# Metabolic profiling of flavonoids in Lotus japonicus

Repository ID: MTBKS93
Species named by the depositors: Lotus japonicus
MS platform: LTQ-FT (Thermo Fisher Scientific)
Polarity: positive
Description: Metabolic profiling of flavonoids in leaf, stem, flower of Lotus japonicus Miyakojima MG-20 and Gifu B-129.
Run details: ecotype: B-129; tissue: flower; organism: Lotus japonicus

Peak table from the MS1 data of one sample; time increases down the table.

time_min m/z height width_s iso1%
48.64 551.8527 2.1e4 6 -
48.70 271.1877 3.3e4 3 -
48.72 540.9465 5.8e4 3 -
48.72 1139.6097 1.7e4 7 -
48.75 816.9634 2.3e4 3 -
48.76 249.2059 4.3e4 13 -
48.77 551.8390 1.9e4 4 -
48.79 266.2324 2.7e4 6 20
48.82 376.0379 7.6e4 51 -
48.82 561.8317 3.5e4 112 -
48.82 433.1124 2.1e4 15 -
48.83 272.1913 4.0e4 3 -
48.87 249.2058 3.6e4 4 -
48.89 562.8427 2.0e4 47 -
48.90 266.2324 3.0e4 8 -
48.93 610.2837 1.2e5 329 -
48.94 1140.6041 3.4e4 4 -
48.98 271.1878 3.0e4 17 -
49.04 378.0349 7.4e4 11 -
49.07 249.2058 3.6e4 4 -
49.10 540.6110 5.0e4 3 -
49.10 379.0391 3.2e4 4 -
49.10 271.1877 2.8e4 4 -
49.10 380.0319 2.2e4 7 -
49.12 378.0350 7.6e4 20 -
49.14 266.2324 3.1e4 8 -
49.15 752.3332 3.5e4 19 31
49.22 611.2883 3.6e4 3 -
49.24 540.6113 3.1e4 14 -
49.24 562.8347 1.9e4 5 -
49.25 249.2059 4.1e4 13 -
49.25 271.1878 3.2e4 9 -
49.25 741.2025 1.6e4 14 -
49.27 207.1605 1.0e5 3 -
49.31 973.4995 6.8e4 14 58
49.31 964.4311 3.6e4 93 -
49.35 1109.6643 2.2e4 7 -
49.37 965.4348 2.4e4 47 26
49.39 633.2917 7.0e4 19 43
49.39 266.2324 3.2e4 15 18
49.40 810.3874 7.6e4 4 -
49.41 1126.6355 4.0e4 2 -
49.42 737.4105 1.9e4 13 -
49.44 563.2513 4.4e4 3 -
49.45 707.3482 3.4e4 14 -
49.45 271.1878 3.2e4 9 -
49.45 1069.5092 2.0e4 14 -
49.45 1102.6589 1.9e4 14 -
49.46 633.2818 8.5e4 4 -
49.46 376.0379 8.0e4 34 -
49.46 522.7613 7.1e4 15 54
49.46 1046.4908 4.8e4 4 -
49.46 522.7544 3.2e4 15 56
49.46 941.5101 2.9e4 17 -
49.46 883.4683 1.8e4 14 -
49.46 1153.4394 1.7e4 16 -
49.48 1067.5027 9.7e4 16 62
49.48 378.0350 7.5e4 23 -
49.48 380.0320 3.0e4 23 -
49.48 900.4662 2.1e4 13 40
49.48 719.4001 1.8e4 13 37
49.48 1064.9978 1.7e4 6 -
49.48 1027.5107 1.7e4 14 -
49.51 1140.6537 4.0e4 309 -
49.51 550.8482 2.2e4 76 -
49.52 1067.4731 6.7e4 4 -
49.53 742.3853 4.1e4 15 36
49.53 899.4631 4.0e4 16 -
49.53 562.7510 1.9e4 17 -
49.55 250.2094 2.9e4 3 -
49.55 562.3554 1.9e4 2 -
49.56 380.0320 2.4e4 6 -
49.57 562.3339 5.6e4 33 -
49.59 249.2059 4.0e4 16 -
49.61 271.1877 3.4e4 4 -
49.64 978.4470 2.4e4 79 -
49.65 271.1878 3.1e4 7 -
49.65 235.1803 1.7e4 5 -
49.67 1101.6552 2.3e4 6 -
49.68 380.0320 2.4e4 23 -
49.70 561.8395 8.2e4 445 -
49.70 266.2324 3.2e4 11 -
49.79 634.2907 2.5e4 3 -
49.82 810.3912 9.8e4 3 -
49.82 266.2324 3.0e4 6 -
49.83 1126.6399 6.5e4 5 -
49.86 550.8483 2.2e4 20 -
49.86 727.3744 2.1e4 16 -
49.87 562.3413 5.5e4 103 37
49.89 249.2058 3.3e4 5 -
49.91 1109.6587 2.6e4 4 -
49.93 378.0350 7.2e4 8 -
49.93 271.1878 3.0e4 13 -
49.93 304.6406 1.7e4 13 -
49.94 818.9843 5.6e4 3 -
49.94 570.3306 2.0e4 4 -
49.95 374.5573 1.8e4 321 -
49.97 551.8538 1.8e4 9 -
49.98 249.2058 3.7e4 4 -
49.98 266.2324 3.1e4 5 -
49.98 562.8430 2.1e4 6 -
50.01 810.3988 5.9e4 2 -
50.77 308.0009 1.8e4 2 -
50.81 814.9687 1.7e4 4 -
50.83 405.2072 1.8e4 9 29
50.88 551.3506 2.0e4 18 -
50.88 480.9824 9.1e4 3 -
50.88 818.9565 2.5e4 3 -
50.93 551.8506 2.2e4 3 -
50.95 480.9862 1.2e5 3 -
50.95 307.9996 1.0e5 3 -
50.95 482.9807 6.3e4 3 -
50.96 309.9961 5.9e4 3 -
50.98 818.9172 2.2e4 4 -
51.01 810.3898 1.2e5 2 -
51.02 551.3515 1.2e5 5 -
51.02 672.1328 1.0e5 3 -
51.02 1163.6148 6.2e4 4 -
51.02 816.9623 6.2e4 3 -
51.02 550.8434 4.4e4 3 -
51.02 405.2032 2.0e4 3 -
51.13 550.8466 1.9e4 6 52
51.13 405.4577 1.7e4 7 -
51.14 304.6401 1.7e4 7 -
51.15 1125.6797 3.5e4 4 -
51.20 841.3732 2.8e4 66 -
51.25 405.4579 2.3e4 4 -
51.27 405.2073 2.6e4 19 41
51.28 550.8479 2.6e4 15 -
51.28 1102.6553 2.2e4 13 -
51.31 481.9885 2.1e4 2 -
51.32 609.2678 2.8e4 39 -
51.32 304.6406 2.2e4 8 37
51.32 814.9670 7.3e4 4 6
51.32 1165.6088 4.5e4 3 -
51.37 308.0006 3.3e4 6 -
51.38 405.4580 1.8e4 5 -
51.38 1132.6474 2.3e4 3 -
51.40 484.9784 2.2e4 5 -
51.45 562.2463 2.2e4 3 -
51.46 610.2713 1.1e5 5 -
51.46 1163.6130 5.3e4 43 -
51.46 1124.6782 3.8e4 25 -
51.46 550.8481 2.6e4 11 -
51.46 405.2069 2.3e4 7 -
51.46 405.4581 2.1e4 6 -
51.46 582.3078 1.7e4 16 -
51.49 672.1321 1.9e4 42 -
51.51 482.9810 6.2e4 3 -
51.51 816.9604 3.4e4 3 -
51.53 583.3049 2.8e4 3 -
51.53 561.8475 2.7e4 4 -
51.55 1102.6551 1.8e4 11 -
51.59 610.2743 5.1e4 4 -
51.59 481.9894 3.4e4 4 -
51.59 484.9785 1.8e4 4 -
51.64 814.9640 6.5e4 3 -
51.67 304.6404 2.2e4 22 -
51.69 550.8472 2.0e4 12 -
51.69 405.4576 1.8e4 6 -
51.69 308.0000 1.8e4 8 -
51.69 309.9973 1.8e4 15 -
51.70 610.2668 2.9e4 2 -
51.70 405.2069 2.4e4 7 31
51.70 841.8743 2.2e4 25 -
51.71 540.9464 6.4e4 3 -
51.82 815.0223 6.3e4 2 -
51.82 376.0387 5.2e4 3 -
51.85 405.2074 2.5e4 33 -
51.89 405.4583 1.9e4 21 -
51.90 482.9791 1.2e5 3 -
51.90 1123.6420 6.0e4 3 -
51.94 551.8535 1.7e4 23 -
51.94 304.6406 1.7e4 39 -
51.96 609.2635 4.9e4 4 30
52.00 814.9700 2.8e4 5 -
52.03 842.3746 1.7e4 18 -
52.12 378.0351 2.8e4 5 -
52.15 550.8479 3.1e4 24 -
52.15 1361.7563 2.5e4 9 -
52.17 309.9975 5.8e4 3 -
52.17 814.9665 1.8e4 5 -
52.18 480.9825 1.1e5 3 -
52.18 818.9138 2.8e4 5 -
52.23 820.9781 5.3e4 2 44
52.23 674.1300 3.6e4 5 -
52.26 611.2845 3.5e4 3 -
52.27 550.8480 2.3e4 19 -
52.30 405.4576 1.7e4 9 -
52.32 478.9863 9.7e4 3 -
52.32 378.0325 4.8e4 3 -
52.32 582.3043 4.2e4 3 -
52.35 405.2069 2.2e4 7 40
52.37 311.9946 2.8e4 5 -
52.39 816.9649 5.3e4 3 -
52.41 1102.6563 2.0e4 13 -
52.41 405.4583 1.8e4 6 -
52.42 308.0001 7.1e4 3 -
52.45 818.9193 3.8e4 4 -
52.48 482.9786 4.9e4 3 -
52.48 1123.6386 2.4e4 4 -
52.48 582.8083 1.6e4 2 -
52.51 550.8474 2.1e4 5 -
52.51 304.6404 1.8e4 3 -
52.52 405.2074 2.5e4 32 -
52.52 405.4575 1.8e4 7 -
52.52 309.9974 1.7e4 20 -
52.53 378.0324 4.3e4 3 -
52.58 1360.7561 1.8e4 28 -
52.61 405.4583 1.8e4 6 -
52.65 478.9776 8.9e4 4 -
52.68 309.9987 9.7e4 3 -
52.68 818.9598 5.7e4 3 -
52.68 812.9706 5.0e4 4 -
52.69 1102.6573 2.0e4 12 34
52.72 478.9875 7.6e4 5 -
52.72 815.9731 1.8e4 3 -
52.74 550.8479 2.9e4 15 56
52.75 816.9636 6.2e4 5 -
52.75 561.5850 4.1e4 4 -
52.75 1163.5598 2.2e4 5 -
52.75 304.6404 1.9e4 21 -
52.80 1102.6548 1.9e4 12 -
52.87 480.9805 1.1e5 3 -
52.87 561.8433 6.7e4 5 -
52.90 304.6402 1.7e4 6 -
52.94 814.9602 8.0e4 2 -
52.94 818.9612 4.5e4 3 -
52.94 405.4582 2.0e4 8 -
52.95 378.0368 4.3e4 3 -
52.95 376.0380 4.3e4 3 -
52.95 1123.6323 3.6e4 4 -
52.97 311.9955 2.3e4 3 -
52.97 550.8475 2.4e4 13 -
53.01 815.9714 2.1e4 2 -
53.02 550.8476 2.7e4 5 -
53.02 405.2075 2.5e4 29 -
53.02 308.0002 1.8e4 5 -
53.04 405.4571 1.7e4 5 -
53.04 812.4191 1.7e4 10 -
53.04 818.9117 3.0e4 3 -
53.09 812.9627 3.1e4 2 -
53.10 405.4576 2.0e4 5 -
53.14 816.9633 5.4e4 5 -
53.17 551.3377 5.1e4 3 -
53.17 582.3053 3.9e4 3 -
53.17 817.9609 2.2e4 3 -
53.18 550.8475 2.6e4 10 -
53.24 309.9974 1.8e4 9 -
53.25 610.2746 9.1e4 3 -
53.26 308.0004 1.7e4 13 -
53.26 235.1818 3.1e4 3 -
53.27 405.4585 2.0e4 16 -
53.29 550.8473 2.6e4 6 -
53.30 540.9425 5.5e4 4 -
53.33 818.9604 3.9e4 4 -
53.35 551.8541 1.8e4 16 -
53.36 551.3356 4.9e4 5 -
53.38 308.0000 1.8e4 5 -
53.39 478.9842 7.2e4 3 -
53.44 304.6406 1.8e4 21 29
53.46 405.4584 1.9e4 11 -
53.47 235.1822 8.9e4 3 -
53.49 1102.6576 2.8e4 21 -
53.50 540.9480 4.6e4 2 -
53.51 610.2701 1.1e5 3 -
53.51 814.9683 6.9e4 4 -
53.58 376.0347 5.0e4 3 -
53.58 540.9498 4.9e4 3 -
53.58 405.4585 1.9e4 7 -
53.59 818.9570 3.7e4 4 -
53.60 405.2071 2.3e4 22 42
53.61 1133.1492 3.5e4 3 -
53.62 811.9182 4.4e4 331 -
53.64 561.8400 2.8e4 2 -
53.65 308.0003 2.2e4 4 -
53.65 304.6405 2.2e4 21 -
53.65 309.9975 2.2e4 6 -
53.65 813.9930 2.0e4 86 -
53.66 610.2678 8.3e4 3 -
53.66 378.0326 4.7e4 2 -
53.66 841.8785 3.0e4 4 -
53.66 481.9835 2.9e4 4 -
53.71 308.0003 1.9e4 7 -
53.72 309.9973 1.7e4 5 -
53.76 405.2075 2.9e4 20 27
53.78 309.9973 2.0e4 6 -
53.80 1362.2586 2.1e4 27 -
53.80 551.8533 1.7e4 6 -
53.82 405.4579 1.9e4 7 -
53.85 818.9805 8.9e4 190 -
53.85 812.9892 6.0e4 332 -
53.85 817.9873 5.1e4 286 -
53.85 1101.6529 4.3e4 124 -
53.85 1361.7577 3.0e4 19 -
53.85 308.0002 2.3e4 4 -
53.86 818.9564 6.3e4 4 -
53.86 1361.2542 5.0e4 8 -
53.86 1165.5554 4.5e4 3 -
53.87 482.9781 6.0e4 3 -
53.89 378.0364 5.7e4 3 -
53.97 376.0370 5.1e4 4 -
54.01 405.2073 2.4e4 24 -
54.01 551.8531 1.7e4 13 -
54.03 609.2662 8.2e4 3 10
54.04 550.8479 3.3e4 47 -
54.04 1164.6181 3.2e4 27 92
54.04 1102.6564 2.8e4 18 39
54.04 1119.7227 2.1e4 30 -
54.04 1104.7031 2.1e4 99 -
54.04 1360.7549 1.9e4 34 -
54.04 304.6403 1.7e4 13 -
54.09 811.4004 3.7e4 5 -
54.15 405.4580 1.7e4 6 -
54.16 304.6404 1.7e4 15 33
54.19 376.0394 5.0e4 3 -
54.21 309.9971 2.0e4 7 -
54.22 816.9628 5.0e4 4 -
54.22 818.9556 3.2e4 5 -
54.26 1118.7199 3.1e4 74 -
54.27 405.4581 1.8e4 8 -
54.30 481.9867 2.8e4 3 -
54.31 308.0023 1.0e5 3 -
54.34 478.9871 8.7e4 3 -
54.36 609.2670 7.7e4 3 52
54.38 810.3895 1.1e5 3 -
54.38 308.0012 6.7e4 3 -
54.38 481.9878 1.7e4 3 -
54.39 482.9831 6.9e4 3 -
54.40 405.2067 2.2e4 5 -
54.44 582.3120 4.9e4 3 -
54.45 814.9666 3.9e4 2 -
54.48 609.2711 1.2e5 3 -
54.48 235.1798 1.0e5 3 -
54.52 378.0335 4.9e4 3 -
54.53 309.9997 6.9e4 3 -
54.54 405.4579 1.7e4 8 -
54.55 610.2692 3.6e4 3 -
54.58 818.9617 6.7e4 4 -
54.58 1164.6215 5.5e4 3 -
54.58 1165.6100 4.0e4 3 -
54.59 1102.6555 1.7e4 5 -
54.64 478.9868 1.1e5 3 -
54.64 814.9707 9.4e4 3 14
54.64 611.2857 4.4e4 3 -
54.67 540.9434 5.3e4 3 -
54.71 550.8473 2.3e4 10 -
54.74 818.9595 5.9e4 5 -
54.74 482.9811 5.8e4 3 -
54.74 308.0002 2.1e4 12 -
54.74 405.4579 2.0e4 11 -
54.76 304.6403 1.9e4 7 -
54.77 551.3501 1.2e5 3 -
54.82 550.8475 2.3e4 16 -
54.84 1102.6554 2.3e4 21 37
54.84 1133.1549 1.8e4 8 -
54.85 405.4580 1.8e4 12 -
54.91 818.9110 3.5e4 4 -
55.00 818.9571 3.4e4 2 -
55.01 304.6402 1.9e4 10 31
55.02 405.4571 1.7e4 10 -
55.03 816.9616 5.5e4 3 -
55.05 818.9102 7.9e4 4 -
55.05 841.3466 2.0e4 3 -
55.10 816.9660 1.1e5 3 -
55.10 814.9667 9.8e4 4 -
55.10 405.2075 2.5e4 45 -
55.12 551.3511 4.9e4 35 -
55.12 550.8476 3.4e4 15 -
55.12 1102.6576 2.6e4 7 -
55.12 309.9974 2.1e4 26 -
55.12 405.4579 1.9e4 14 -
55.13 304.6404 1.9e4 21 38
55.13 842.3737 1.8e4 19 -
55.14 480.9848 9.6e4 3 -
55.14 817.9692 2.2e4 2 -
55.17 814.9717 5.2e4 3 -
55.17 561.5860 2.7e4 3 -
55.20 1360.7557 1.8e4 23 -
55.24 551.8548 2.1e4 7 -
55.26 309.9973 1.8e4 3 -
55.32 309.9972 1.8e4 4 -
55.33 816.9566 7.8e4 3 -
55.33 481.9827 2.9e4 4 -
55.33 815.9635 2.4e4 4 -
55.35 308.0016 1.1e5 3 -
55.35 1103.6598 2.2e4 3 -
55.38 1360.7559 2.9e4 8 -
55.41 480.9823 1.1e5 4 -
55.42 482.9828 5.0e4 3 -
55.42 311.9964 3.3e4 3 -
55.44 1123.6390 3.7e4 4 -
55.44 1166.6134 1.8e4 3 -
55.45 309.9973 1.7e4 11 -
55.48 405.2071 2.3e4 11 41
55.49 405.4582 1.9e4 13 -
55.53 405.2072 2.4e4 17 -
55.53 480.9824 1.1e5 3 -
55.54 1361.7573 2.3e4 12 -
55.55 818.9549 2.4e4 4 -
